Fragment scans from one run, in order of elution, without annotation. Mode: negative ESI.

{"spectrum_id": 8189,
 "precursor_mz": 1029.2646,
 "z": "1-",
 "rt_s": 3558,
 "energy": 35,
 "mz": [986.1044],
 "i": [100]}

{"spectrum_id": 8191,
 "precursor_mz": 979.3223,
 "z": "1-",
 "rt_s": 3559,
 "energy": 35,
 "mz": [936.8031, 693.4556, 461.1462, 963.3405, 962.5389, 655.0313, 836.0847, 975.9796, 805.4679, 750.8938, 895.1934, 509.1949, 893.1613, 635.8341, 432.9654, 775.1411, 789.8362, 569.1388, 933.2457, 588.5042, 605.3628, 936.0831],
 "i": [100, 97, 52, 48, 45, 41, 40, 37, 35, 30, 29, 29, 27, 27, 26, 23, 22, 22, 22, 22, 21, 20]}

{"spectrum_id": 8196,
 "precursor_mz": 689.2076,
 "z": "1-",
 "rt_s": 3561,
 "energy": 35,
 "mz": [647.2130, 587.2570, 648.1929, 588.3004, 629.2255, 545.2108, 546.2979, 630.2646, 605.1898, 527.2148],
 "i": [100, 83, 43, 30, 11, 10, 5, 5, 3, 3]}

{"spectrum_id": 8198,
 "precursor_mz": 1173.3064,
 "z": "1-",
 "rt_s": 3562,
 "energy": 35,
 "mz": [1131.2607, 1130.3081, 967.0771, 1129.3215, 1113.2258, 1089.3242],
 "i": [100, 9, 5, 4, 3, 3]}

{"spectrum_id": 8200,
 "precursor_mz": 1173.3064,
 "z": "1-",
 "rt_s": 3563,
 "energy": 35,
 "mz": [1129.1362, 1087.1384, 964.9935],
 "i": [100, 4, 2]}

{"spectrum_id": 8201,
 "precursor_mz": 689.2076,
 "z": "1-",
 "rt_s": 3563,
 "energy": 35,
 "mz": [647.2286, 587.1834, 648.1946, 588.2159, 545.1692, 629.1957, 546.3287, 630.3383, 527.1459, 605.2961],
 "i": [100, 75, 37, 27, 12, 11, 5, 5, 3, 3]}

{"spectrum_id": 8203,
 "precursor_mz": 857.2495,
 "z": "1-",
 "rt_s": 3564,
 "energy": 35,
 "mz": [813.2367, 839.3359, 796.8801, 417.4691, 744.7416, 651.2306, 698.4713, 815.6676, 529.4578, 563.3074, 797.7065, 814.9498, 606.1645],
 "i": [100, 19, 10, 7, 4, 4, 3, 3, 3, 2, 2, 2, 2]}

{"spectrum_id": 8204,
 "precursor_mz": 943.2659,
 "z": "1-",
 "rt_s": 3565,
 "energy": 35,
 "mz": [779.2328, 899.1109, 325.1386, 617.0312, 925.1568, 327.1638, 635.0471, 291.1360, 573.2650, 471.2129, 591.2639, 453.1424, 898.3300, 730.8816, 658.8535, 925.7698, 309.1740, 797.5017, 265.3162, 427.2428, 718.7978, 863.3571],
 "i": [100, 20, 19, 17, 16, 14, 11, 10, 8, 7, 7, 4, 4, 4, 4, 4, 3, 3, 3, 3, 2, 2]}

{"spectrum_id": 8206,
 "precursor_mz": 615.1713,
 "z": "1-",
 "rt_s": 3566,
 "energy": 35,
 "mz": [471.1415, 469.1967, 427.3068, 513.1981, 553.2369, 307.1071, 451.2250, 325.2365, 349.1696, 509.2396, 425.1592, 389.2242, 571.1359],
 "i": [100, 29, 19, 16, 9, 9, 6, 5, 5, 4, 2, 2, 2]}

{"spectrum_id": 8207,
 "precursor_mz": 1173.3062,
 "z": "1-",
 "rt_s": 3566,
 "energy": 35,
 "mz": [1129.2242, 1087.0543, 1111.2017],
 "i": [100, 2, 2]}

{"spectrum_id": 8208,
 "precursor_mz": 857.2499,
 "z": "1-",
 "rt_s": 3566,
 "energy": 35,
 "mz": [813.2349, 824.3053, 838.8824, 764.4451, 814.7375, 835.0890, 587.4305, 813.8580, 545.1461],
 "i": [100, 5, 4, 4, 3, 3, 3, 2, 2]}

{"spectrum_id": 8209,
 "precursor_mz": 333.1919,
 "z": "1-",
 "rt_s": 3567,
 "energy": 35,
 "mz": [315.2838, 314.3381, 297.2279, 273.2820, 289.1735, 303.0861, 305.0210, 299.3329, 271.2221, 313.2843, 217.2376, 171.0560, 202.9029, 277.2458, 183.0143, 287.2748, 219.1492, 195.0989, 192.8183, 235.2647, 237.1354, 260.8044],
 "i": [100, 25, 23, 16, 15, 14, 13, 12, 10, 10, 9, 6, 5, 4, 4, 4, 4, 4, 4, 4, 4, 3]}

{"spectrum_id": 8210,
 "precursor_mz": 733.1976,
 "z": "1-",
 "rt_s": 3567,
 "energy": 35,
 "mz": [715.6756, 545.1680, 716.3265, 718.8906, 690.3461, 459.1876, 643.4130, 671.1206, 528.5059, 712.0533, 605.2299, 674.5583, 691.5202, 673.3124, 570.8016, 648.2304, 689.4585, 530.0451, 717.7153, 703.6177, 702.3809, 709.3401],
 "i": [100, 80, 59, 52, 51, 45, 42, 40, 35, 35, 32, 22, 22, 22, 21, 21, 20, 20, 19, 18, 17, 17]}

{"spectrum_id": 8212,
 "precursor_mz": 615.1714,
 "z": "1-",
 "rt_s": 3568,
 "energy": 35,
 "mz": [471.1368, 469.2172, 427.2661, 513.1107, 307.1176, 451.1430, 553.2380, 325.0892, 349.1058, 509.3635, 389.1656, 425.0889, 571.3317, 229.1457],
 "i": [100, 33, 23, 19, 12, 9, 9, 7, 6, 4, 3, 3, 3, 2]}

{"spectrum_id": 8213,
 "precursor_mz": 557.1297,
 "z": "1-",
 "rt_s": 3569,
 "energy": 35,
 "mz": [513.1270, 535.1248, 471.2374],
 "i": [100, 4, 3]}

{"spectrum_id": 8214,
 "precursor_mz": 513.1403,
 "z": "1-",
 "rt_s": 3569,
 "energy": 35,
 "mz": [349.1801, 163.0364, 469.2129, 367.1141, 211.1879, 325.1290, 306.0712, 187.1626],
 "i": [100, 42, 36, 9, 8, 5, 3, 2]}

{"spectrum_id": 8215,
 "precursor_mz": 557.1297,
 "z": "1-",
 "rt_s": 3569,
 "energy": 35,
 "mz": [513.0748, 514.0775, 535.3621, 471.2559, 349.0802],
 "i": [100, 76, 17, 3, 2]}

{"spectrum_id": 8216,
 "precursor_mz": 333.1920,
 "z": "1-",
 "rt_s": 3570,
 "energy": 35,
 "mz": [315.2982, 297.1732, 287.0167, 289.1953, 273.2716, 203.0365, 244.9278, 269.2334, 301.2288, 305.2067, 314.1387, 270.9890, 255.1941, 316.2488, 241.0981, 274.3430, 318.3126, 187.2329],
 "i": [100, 10, 8, 8, 7, 7, 7, 6, 4, 4, 3, 3, 3, 3, 3, 2, 2, 2]}

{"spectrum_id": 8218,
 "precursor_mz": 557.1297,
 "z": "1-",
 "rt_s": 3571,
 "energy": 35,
 "mz": [513.1635, 471.2359, 535.0883, 349.2862],
 "i": [100, 3, 3, 2]}

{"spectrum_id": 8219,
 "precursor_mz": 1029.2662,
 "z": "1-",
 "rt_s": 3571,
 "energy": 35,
 "mz": [985.1136, 291.1680, 659.0651],
 "i": [100, 5, 4]}

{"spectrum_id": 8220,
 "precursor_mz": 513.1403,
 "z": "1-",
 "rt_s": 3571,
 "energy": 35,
 "mz": [349.1302, 163.0140, 469.2324, 367.0971, 211.1921, 306.1241, 325.1156, 307.0913],
 "i": [100, 50, 35, 19, 7, 4, 3, 3]}

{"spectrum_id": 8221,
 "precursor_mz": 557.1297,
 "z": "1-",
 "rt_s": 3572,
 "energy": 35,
 "mz": [513.1559, 514.1703, 535.2995, 471.1843],
 "i": [100, 53, 12, 3]}

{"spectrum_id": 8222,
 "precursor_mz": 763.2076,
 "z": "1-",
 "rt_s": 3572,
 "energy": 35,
 "mz": [719.0714, 617.1387],
 "i": [100, 9]}

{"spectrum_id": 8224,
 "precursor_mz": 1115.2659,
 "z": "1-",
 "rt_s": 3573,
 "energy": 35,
 "mz": [1027.1378, 1070.8855, 1028.7864, 659.0970],
 "i": [100, 22, 4, 2]}

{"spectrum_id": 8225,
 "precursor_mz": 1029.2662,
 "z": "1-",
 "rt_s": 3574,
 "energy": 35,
 "mz": [985.0751, 291.1395, 821.1438, 325.1764],
 "i": [100, 6, 3, 2]}

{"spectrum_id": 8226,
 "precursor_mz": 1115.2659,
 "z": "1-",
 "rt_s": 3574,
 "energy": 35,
 "mz": [1028.1736, 1027.2957, 1071.8452, 1071.0420, 986.0142, 1029.9219],
 "i": [100, 23, 22, 5, 4, 3]}

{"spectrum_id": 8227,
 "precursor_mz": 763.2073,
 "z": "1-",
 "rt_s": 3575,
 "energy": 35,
 "mz": [719.0945, 617.1471],
 "i": [100, 6]}

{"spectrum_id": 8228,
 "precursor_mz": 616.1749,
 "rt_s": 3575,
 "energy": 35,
 "mz": [472.1957, 470.1965, 469.0952, 471.2366, 542.9233, 554.1072, 428.2314, 584.7495, 514.1898, 543.9520, 452.2404, 564.7000, 598.3174, 325.0635, 427.1991, 510.3864, 572.4229, 593.7502, 291.0823, 308.1442, 350.1118, 307.0604],
 "i": [100, 73, 39, 37, 34, 30, 30, 23, 18, 17, 15, 14, 12, 12, 11, 11, 10, 9, 9, 8, 8, 7]}

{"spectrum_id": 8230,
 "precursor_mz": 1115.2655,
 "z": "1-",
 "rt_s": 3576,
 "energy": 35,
 "mz": [1027.1194, 1071.0116, 1028.7556],
 "i": [100, 24, 3]}

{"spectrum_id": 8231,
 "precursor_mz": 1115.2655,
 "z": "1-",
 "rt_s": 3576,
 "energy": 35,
 "mz": [1028.0692, 1072.1377, 1071.4951, 1029.9407],
 "i": [100, 22, 4, 2]}

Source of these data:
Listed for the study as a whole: Petroselinum crispum, blank sample
Mass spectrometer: LTQ-FT (Thermo Fisher Scientific)
Sample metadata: cultivar: Paramount; organism: Petroselinum crispum; treatment: greenhouse grown; tissue: shoot
Dataset: LC-MS analysis of parsley
Repository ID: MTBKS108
